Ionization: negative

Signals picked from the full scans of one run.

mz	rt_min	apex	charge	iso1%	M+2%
767.161	4.42	5.5e1	-	-	-
568.134	4.42	1.0e1	-	-	-
404.096	4.42	9.4e0	-	-	-
581.192	4.43	2.8e1	-	-	-
117.929	4.43	1.0e1	-	-	-
137.009	4.44	5.1e1	-	-	-
740.208	4.44	4.0e1	-	-	-
420.135	4.44	1.1e1	-	-	-
359.149	4.45	4.9e1	1	21	-
513.216	4.45	1.2e1	-	-	-
116.927	4.46	4.0e1	-	-	-
492.097	4.46	1.7e1	-	-	-
403.101	4.46	1.2e1	-	-	-
218.865	4.46	8.8e0	-	-	-
161.041	4.46	6.7e0	-	-	-
785.140	4.46	6.1e0	-	-	-
835.259	4.46	5.1e0	-	-	-
829.311	4.47	4.4e1	-	-	-
727.214	4.47	2.1e1	-	-	-
828.313	4.47	3.0e1	-	-	-
564.138	4.47	3.0e1	-	-	-
511.057	4.51	4.8e1	1	33	-
560.021	4.51	4.3e1	-	-	-
579.981	4.51	3.9e1	-	-	-
532.985	4.51	3.4e1	-	-	-
381.179	4.51	2.6e1	-	-	-
332.014	4.52	4.8e1	-	-	-
529.973	4.52	3.9e1	-	-	-
154.053	4.52	3.8e1	-	-	-
878.189	4.52	3.6e1	-	-	-
479.561	4.52	2.2e1	-	-	-
290.985	4.52	2.0e1	-	-	-
383.054	4.52	5.1e1	-	-	-
445.036	4.52	4.7e1	-	-	-
627.939	4.52	3.7e1	-	-	-
226.880	4.52	3.2e1	-	-	-
571.983	4.52	3.2e1	-	-	-
152.893	4.52	3.2e1	-	-	-
519.036	4.52	3.1e1	-	-	-
478.589	4.52	2.2e1	-	-	-
475.050	4.52	1.8e1	-	-	-
344.903	4.52	1.3e1	-	-	-
128.928	4.52	1.2e1	-	-	-
573.987	4.53	2.9e1	-	-	-
1360.333	4.53	2.1e1	-	-	-
474.168	4.56	1.0e1	-	-	-
501.152	4.57	3.5e1	-	-	-
581.187	4.57	3.9e1	-	-	-
755.233	4.57	1.9e1	-	-	-
778.280	4.58	1.3e1	-	-	-
115.924	4.58	1.0e1	-	-	-
637.168	4.59	3.9e1	-	-	-
754.216	4.60	5.4e1	-	-	-
183.016	4.60	1.5e1	-	-	-
737.203	4.60	1.2e1	-	-	-
592.187	4.60	1.1e1	-	-	-
173.870	4.60	9.1e0	-	-	-
640.153	4.61	4.7e1	-	-	-
102.949	4.61	2.7e1	-	-	-
666.032	4.61	2.1e1	-	-	-
725.088	4.61	1.6e1	-	-	-
777.013	4.61	9.1e0	-	-	-
861.309	4.62	3.5e1	-	-	-
631.076	4.62	2.0e1	-	-	-
852.152	4.62	1.3e1	-	-	-
727.230	4.62	1.3e1	-	-	-
695.097	4.63	8.1e0	-	-	-
748.006	4.63	7.1e0	-	-	-
960.362	4.63	2.9e1	-	-	-
723.211	4.63	1.7e1	-	-	-
134.987	4.64	1.0e1	-	-	-
957.326	4.64	5.7e0	-	-	-
427.198	4.65	3.5e1	-	-	-
117.930	4.65	1.1e1	-	-	-
206.085	4.67	1.2e1	-	-	-
833.263	4.67	7.1e0	-	-	-
183.013	4.68	1.3e1	-	-	-
621.128	4.69	4.7e1	-	-	-
474.152	4.69	3.7e1	-	-	-
803.254	4.69	3.1e1	-	-	-
707.108	4.69	1.3e1	-	-	-
782.296	4.70	2.9e1	-	-	-
510.176	4.71	1.4e1	-	-	-
939.364	4.72	6.1e0	-	-	-
781.292	4.73	5.1e1	-	-	-
369.028	4.74	4.4e1	-	-	-
161.045	4.74	2.9e1	-	-	-
513.951	4.74	1.1e1	-	-	-
601.222	4.74	9.7e0	-	-	-
814.265	4.74	5.1e0	-	-	-
555.229	4.76	3.0e1	-	-	-
919.279	4.76	1.9e1	-	-	-
821.292	4.76	1.3e1	-	-	-
805.251	4.76	8.8e0	-	-	-
611.170	4.76	7.1e0	-	-	-
883.238	4.76	6.1e0	-	-	-
474.148	4.77	4.9e1	-	-	-
777.288	4.77	9.1e0	-	-	-
100.932	4.79	6.8e0	-	-	-
112.993	4.79	5.7e0	-	-	-
562.056	4.80	3.6e1	-	-	-
595.207	4.80	3.4e1	-	-	-
558.059	4.80	1.0e1	-	-	-
606.061	4.81	1.7e1	-	-	-
603.127	4.81	1.2e1	-	-	-
609.138	4.81	1.0e1	-	-	-
785.184	4.82	2.9e1	-	-	-
585.186	4.82	2.5e1	-	-	-
1377.368	4.82	7.1e0	-	-	-
667.222	4.82	5.3e0	-	-	-
591.159	4.83	2.2e1	-	-	-
914.358	4.83	1.5e1	-	-	-
103.919	4.83	1.2e1	-	-	-
754.224	4.84	4.2e1	-	-	-
146.937	4.84	1.5e1	-	-	-
306.070	4.84	1.3e1	-	-	-
162.980	4.84	1.0e1	-	-	-
691.614	4.84	4.1e0	-	-	-
1375.345	4.85	3.6e1	-	-	-
1376.369	4.85	1.7e1	-	-	-
537.321	4.85	9.2e0	-	-	-
965.337	4.86	5.1e1	-	-	-
966.327	4.87	2.4e1	-	-	-
195.065	4.88	3.2e1	-	-	-
719.102	4.89	4.4e1	-	-	-
477.064	4.89	3.6e1	-	-	-
905.261	4.89	3.2e1	-	-	-
751.083	4.89	2.0e1	-	-	-
441.999	4.89	1.8e1	-	-	-
781.066	4.89	1.6e1	-	-	-
1412.224	4.90	4.8e1	-	-	-
1413.210	4.90	4.5e1	-	-	-
1805.211	4.90	3.6e1	-	-	-
1465.127	4.90	3.4e1	1	128	-
226.075	4.90	3.2e1	-	-	-
1078.147	4.90	3.0e1	-	-	-
1700.375	4.90	2.9e1	-	-	-
343.108	4.90	1.4e1	-	-	-
764.054	4.90	5.2e1	1	60	-
203.071	4.90	5.0e1	-	-	-
355.067	4.90	4.4e1	-	-	-
1808.227	4.90	4.2e1	-	-	-
747.041	4.90	3.7e1	-	-	-
224.437	4.90	3.4e1	-	-	-
1093.277	4.90	3.0e1	-	-	-
446.121	4.91	5.5e1	-	-	-
705.113	4.91	5.4e1	-	-	-
207.027	4.91	5.3e1	-	-	-
1408.179	4.91	3.9e1	-	-	-
151.039	4.91	3.2e1	-	-	-
1069.125	4.91	3.2e1	-	-	-
437.987	4.91	3.1e1	-	-	-
744.108	4.91	3.1e1	-	-	-
780.059	4.91	2.8e1	-	-	-
727.139	4.91	2.5e1	-	-	-
152.046	4.91	2.3e1	-	-	-
504.151	4.91	1.8e1	-	-	-
651.183	4.91	1.7e1	-	-	-
1089.128	4.91	1.6e1	-	-	-
777.069	4.92	4.3e1	-	-	-
595.127	4.92	4.1e1	-	-	-
477.069	4.92	3.5e1	-	-	-
206.095	4.92	3.3e1	-	-	-
778.050	4.92	3.2e1	-	-	-
422.994	4.92	3.2e1	-	-	-
1079.132	4.92	2.4e1	-	-	-
700.125	4.92	2.2e1	-	-	-
115.921	4.92	2.2e1	-	-	-
479.126	4.92	2.1e1	-	-	-
1092.114	4.92	1.5e1	-	-	-
859.024	4.92	1.5e1	-	-	-
121.032	4.93	2.3e1	-	-	-
485.003	4.94	5.4e1	-	-	-
764.040	4.94	4.2e1	-	-	-
463.139	4.94	3.8e1	-	-	-
823.300	4.94	3.6e1	-	-	-
447.129	4.94	3.2e1	-	-	-
723.129	4.94	2.5e1	-	-	-
351.163	4.94	1.2e1	-	-	-
525.002	4.96	1.8e1	-	-	-
971.154	4.96	3.1e1	-	-	-
753.208	4.96	3.1e1	-	-	-
699.118	4.97	4.2e1	-	-	-
772.047	4.97	2.0e1	-	-	-
402.126	4.98	5.5e1	-	-	-
392.993	4.98	4.8e1	-	-	-
533.165	4.98	4.6e1	-	-	-
716.045	4.98	3.9e1	-	-	-
1075.132	4.98	3.3e1	-	-	-
135.041	4.98	2.6e1	-	-	-
747.056	4.98	2.5e1	-	-	-
804.008	4.98	1.9e1	-	-	-
775.075	4.98	1.4e1	-	-	-
1134.086	4.98	9.1e0	-	-	-
518.140	4.99	5.5e1	-	-	-
465.932	4.99	3.6e1	-	-	-
526.998	4.99	3.2e1	-	-	-
231.934	4.99	3.1e1	-	-	-
617.043	4.99	3.0e1	-	-	-
755.059	4.99	2.6e1	-	-	-
